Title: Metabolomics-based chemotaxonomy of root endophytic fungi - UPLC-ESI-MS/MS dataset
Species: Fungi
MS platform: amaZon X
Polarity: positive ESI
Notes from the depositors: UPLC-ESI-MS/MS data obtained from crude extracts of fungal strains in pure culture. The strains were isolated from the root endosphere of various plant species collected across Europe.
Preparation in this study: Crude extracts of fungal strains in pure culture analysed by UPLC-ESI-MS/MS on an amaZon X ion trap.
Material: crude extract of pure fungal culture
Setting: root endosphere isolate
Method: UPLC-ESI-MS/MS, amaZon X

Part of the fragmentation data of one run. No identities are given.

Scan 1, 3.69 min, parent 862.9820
(441.016,0.107)
(442.031,0.159)
(442.947,1.000)
(443.116,0.139)
(443.938,0.176)

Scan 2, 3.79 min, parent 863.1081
(351.928,0.031)
(440.932,0.193)
(441.985,0.311)
(442.948,1.000)
(443.904,0.143)
(495.147,0.021)
(511.858,0.029)
(531.931,0.022)
(532.110,0.025)
(599.149,0.028)
(652.209,0.050)
(732.287,0.031)
(737.991,0.034)
(754.367,0.032)
(816.209,0.021)
(817.087,0.031)
(843.647,0.041)
(844.866,0.032)
(845.179,0.082)
(845.773,0.043)

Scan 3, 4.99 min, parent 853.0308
(380.202,0.031)
(398.165,0.258)
(399.135,0.136)
(400.217,0.026)
(560.333,0.034)
(561.258,0.028)
(706.432,1.000)
(706.630,0.089)
(707.390,0.724)
(707.596,0.089)
(708.382,0.210)
(708.680,0.040)
(709.396,0.057)

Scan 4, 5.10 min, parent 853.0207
(380.198,0.022)
(381.196,0.030)
(398.142,0.351)
(399.171,0.105)
(706.425,1.000)
(706.615,0.080)
(707.409,0.733)
(707.704,0.021)
(708.443,0.215)
(709.387,0.024)

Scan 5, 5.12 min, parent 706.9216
(384.303,0.025)
(398.124,0.537)
(399.160,0.141)
(400.169,0.053)
(503.053,0.023)
(560.262,1.000)
(561.235,0.418)
(562.233,0.101)

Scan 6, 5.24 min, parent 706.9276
(223.958,0.052)
(243.958,0.068)
(357.928,0.112)
(383.084,0.082)
(398.130,0.565)
(398.293,0.323)
(399.154,0.494)
(464.773,0.033)
(551.053,0.082)
(557.084,0.085)
(560.261,0.887)
(560.506,0.125)
(561.363,1.000)
(588.026,0.109)
(626.146,0.084)
(632.303,0.063)
(651.303,0.129)
(688.335,0.118)
(689.365,0.125)
(690.366,0.097)

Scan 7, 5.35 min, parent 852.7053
(381.115,0.048)
(398.144,0.167)
(399.142,0.071)
(400.117,0.062)
(409.897,0.043)
(413.022,0.084)
(465.866,0.080)
(511.178,0.075)
(515.273,0.106)
(521.272,0.039)
(540.085,0.059)
(705.397,0.040)
(706.383,1.000)
(706.620,0.105)
(707.383,0.620)
(708.378,0.551)
(710.428,0.047)
(724.181,0.097)
(726.272,0.048)
(746.366,0.096)
(777.179,0.108)
(782.211,0.055)
(793.647,0.071)
(817.244,0.096)
(835.300,0.055)
(836.272,0.061)
(836.497,0.054)
(851.116,0.063)

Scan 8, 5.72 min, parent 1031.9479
(359.885,0.050)
(419.822,0.134)
(421.841,0.054)
(546.958,1.000)
(547.966,0.227)
(548.956,0.343)

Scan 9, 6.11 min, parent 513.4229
(316.957,0.120)
(317.911,0.048)
(328.942,0.020)
(387.002,1.000)
(387.993,0.241)
(388.964,0.024)
(442.983,0.086)
(443.121,0.020)
(455.030,0.055)
(495.103,0.020)

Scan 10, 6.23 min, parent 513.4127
(316.956,0.036)
(317.962,0.079)
(318.899,0.135)
(369.083,0.070)
(369.959,0.121)
(386.892,1.000)
(387.083,0.204)
(388.054,0.127)
(412.861,0.058)
(442.891,0.712)
(454.892,0.038)
(484.198,0.042)
(495.017,0.376)

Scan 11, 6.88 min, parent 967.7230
(383.928,0.117)
(445.990,0.108)
(461.178,0.067)
(479.983,0.109)
(495.070,1.000)
(496.036,0.210)
(505.772,0.063)
(507.147,0.071)
(511.272,0.148)
(514.991,0.151)
(525.053,0.073)
(682.304,0.118)
(692.179,0.094)
(694.178,0.133)
(697.272,0.136)
(718.303,0.106)
(739.053,0.101)
(792.334,0.068)
(796.273,0.060)
(836.834,0.090)
(846.397,0.113)
(902.428,0.060)
(906.273,0.111)
(938.308,0.064)
(948.366,0.142)
(949.063,0.123)
(949.489,0.144)
(951.396,0.083)

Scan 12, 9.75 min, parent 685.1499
(282.154,0.033)
(283.201,0.050)
(300.225,0.031)
(426.090,0.026)
(631.633,0.043)
(648.434,0.050)
(649.495,0.037)
(666.591,1.000)
(666.932,0.048)
(667.604,0.360)
(667.782,0.065)
(668.585,0.106)
